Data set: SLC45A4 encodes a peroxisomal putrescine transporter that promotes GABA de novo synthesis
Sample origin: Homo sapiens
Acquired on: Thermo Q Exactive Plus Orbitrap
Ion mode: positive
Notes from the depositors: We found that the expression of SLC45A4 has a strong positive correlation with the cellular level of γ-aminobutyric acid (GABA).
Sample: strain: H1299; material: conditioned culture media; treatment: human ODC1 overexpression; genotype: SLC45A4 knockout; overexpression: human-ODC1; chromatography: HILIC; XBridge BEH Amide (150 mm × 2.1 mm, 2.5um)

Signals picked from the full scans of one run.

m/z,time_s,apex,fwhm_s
578.906,171,1.9e6,2
572.935,171,1.3e6,3
614.939,171,7.2e5,3
535.884,171,4.5e5,2
576.911,171,3.8e5,2
554.906,174,8.7e6,2
571.933,174,6.9e6,2
537.879,174,2.4e6,2
578.906,174,2.0e6,2
552.911,174,1.6e6,2
569.937,174,1.3e6,2
597.912,174,7.5e5,2
614.939,174,7.3e5,2
535.884,174,4.3e5,2
576.911,174,3.7e5,2
595.934,174,3.3e5,2
175.001,175,4.9e5,68
210.134,185,6.2e5,10
186.062,188,6.4e5,23
554.906,189,1.2e7,3
571.933,189,1.0e7,3
537.879,189,3.3e6,3
578.906,189,2.7e6,3
552.911,189,2.3e6,3
569.937,189,1.9e6,3
535.884,189,6.2e5,3
597.913,189,5.9e5,3
614.939,189,5.7e5,3
595.934,189,4.9e5,3
576.911,189,4.8e5,3
588.959,189,4.7e5,3
709.073,192,4.1e5,21
713.067,192,9.7e5,19
711.070,195,8.4e5,21
717.061,195,4.4e5,21
614.939,196,3.8e5,2
210.080,202,3.5e5,15
112.051,205,1.1e6,25
231.063,205,5.7e5,12
204.052,205,4.3e5,12
89.035,205,1.1e6,25
122.082,206,7.2e5,10
188.071,207,3.7e5,10
154.073,208,1.0e6,9
205.097,208,1.0e6,12
173.079,211,5.8e5,31
595.934,213,4.5e5,3
215.126,213,3.5e5,39
166.086,221,5.8e6,15
120.081,221,1.3e6,15
595.934,223,7.8e5,2
595.933,226,6.6e5,2
104.993,231,4.2e5,26
538.881,232,1.2e6,3
595.933,232,9.2e5,2
619.882,232,6.7e5,2
202.994,233,4.0e5,35
200.005,233,4.7e5,34
554.906,235,2.5e7,2
571.933,235,1.9e7,2
537.879,235,7.2e6,2
578.906,235,6.2e6,2
552.911,235,4.8e6,2
569.937,235,3.5e6,2
597.912,235,2.5e6,2
614.939,235,2.4e6,2
535.884,235,1.3e6,2
595.934,235,1.1e6,2
576.911,235,1.1e6,2
588.959,235,8.3e5,2
214.988,235,5.0e5,5
612.941,235,3.9e5,2
550.915,235,3.5e5,2
539.883,235,3.2e5,2
554.906,238,2.0e7,2
571.933,238,1.5e7,2
537.879,238,5.8e6,2
578.906,238,4.8e6,2
552.911,238,3.9e6,2
569.937,238,2.9e6,2
597.913,238,1.9e6,2
614.939,238,1.9e6,2
535.884,238,1.1e6,2
595.934,238,1.0e6,2
540.891,238,9.6e5,2
576.911,238,8.8e5,2
557.917,238,7.4e5,2
588.959,238,6.4e5,2
600.923,238,3.8e5,2
583.896,238,3.5e5,2
419.276,239,1.0e6,7
132.102,241,1.5e7,16
86.097,241,2.4e6,16
554.906,241,1.5e7,2
571.933,241,1.2e7,2
537.879,241,4.4e6,2
578.906,241,3.7e6,2
552.911,241,3.0e6,2
569.937,241,2.3e6,2
597.912,241,1.7e6,2
614.939,241,1.6e6,2
540.891,241,1.5e6,2
557.917,241,1.1e6,2
535.884,241,8.3e5,2
595.933,241,6.8e5,1
576.911,241,6.8e5,2
600.923,241,6.3e5,2
583.896,241,5.8e5,2
588.959,241,5.1e5,1
564.890,241,4.0e5,2
523.863,241,3.4e5,2
554.906,244,1.1e7,2
571.933,244,8.5e6,2
537.879,244,3.0e6,2
578.906,244,2.4e6,2
552.911,244,2.0e6,2
540.891,244,1.6e6,2
569.937,244,1.5e6,2
597.912,244,1.4e6,2
557.917,244,1.3e6,2
614.939,244,1.2e6,2
600.923,244,7.3e5,2
583.896,244,6.8e5,2
535.884,244,5.6e5,2
576.911,244,4.7e5,2
595.933,244,4.0e5,2
523.863,244,3.7e5,2
588.959,244,3.4e5,2
564.891,245,4.9e5,2
115.062,245,3.4e5,6
88.051,247,6.3e6,9
554.906,247,1.0e7,2
571.933,247,8.2e6,2
537.879,247,2.9e6,2
578.906,247,2.5e6,2
540.891,247,2.4e6,2
552.911,247,2.0e6,2
557.917,247,1.8e6,2
569.937,247,1.5e6,2
597.912,247,1.5e6,2
614.939,247,1.5e6,2
600.923,247,1.0e6,2
583.896,247,9.7e5,2
564.891,247,6.5e5,2
535.884,247,5.1e5,2
523.863,247,4.8e5,2
576.911,247,4.7e5,2
526.875,247,4.0e5,2
595.933,247,3.4e5,2
588.959,247,3.3e5,2
552.911,251,9.4e5,3
554.906,252,4.9e6,3
571.933,252,4.0e6,3
537.879,252,1.5e6,3
578.906,252,1.1e6,3
597.912,252,8.8e5,3
614.939,252,8.1e5,3
600.923,252,7.7e5,3
569.937,252,7.3e5,3
523.863,252,3.8e5,3
365.136,253,6.0e5,28
261.110,253,4.6e5,29
299.110,253,4.3e5,28
104.107,253,4.9e7,6
105.111,253,2.7e6,6
540.890,254,1.9e6,3
583.896,254,8.0e5,3
557.917,255,1.4e6,3
564.890,255,5.1e5,2
383.204,263,3.4e6,31
526.875,264,4.6e5,2
586.907,264,3.4e5,2
543.902,264,3.4e5,2
75.056,265,1.2e6,58
102.067,265,3.5e5,147
554.906,267,1.4e6,2
583.896,267,4.0e5,2
492.317,267,3.4e5,13
540.890,268,1.1e6,2
557.917,268,8.7e5,3
600.923,268,4.3e5,2
526.875,268,3.9e5,3
564.890,268,3.3e5,3
114.103,270,4.0e5,30
102.128,270,3.5e5,38
132.102,271,2.1e7,16
118.123,271,4.6e5,125
552.911,271,3.3e5,3
554.906,271,1.6e6,3
571.933,271,1.2e6,3
537.879,271,4.1e5,3
578.906,271,3.4e5,3
86.097,272,4.9e6,16
133.105,272,1.5e6,15
332.150,272,4.6e5,34
149.060,272,3.3e5,36
335.106,274,1.3e7,7
270.155,274,6.5e5,6
202.084,274,3.7e5,100
540.891,275,1.2e6,2
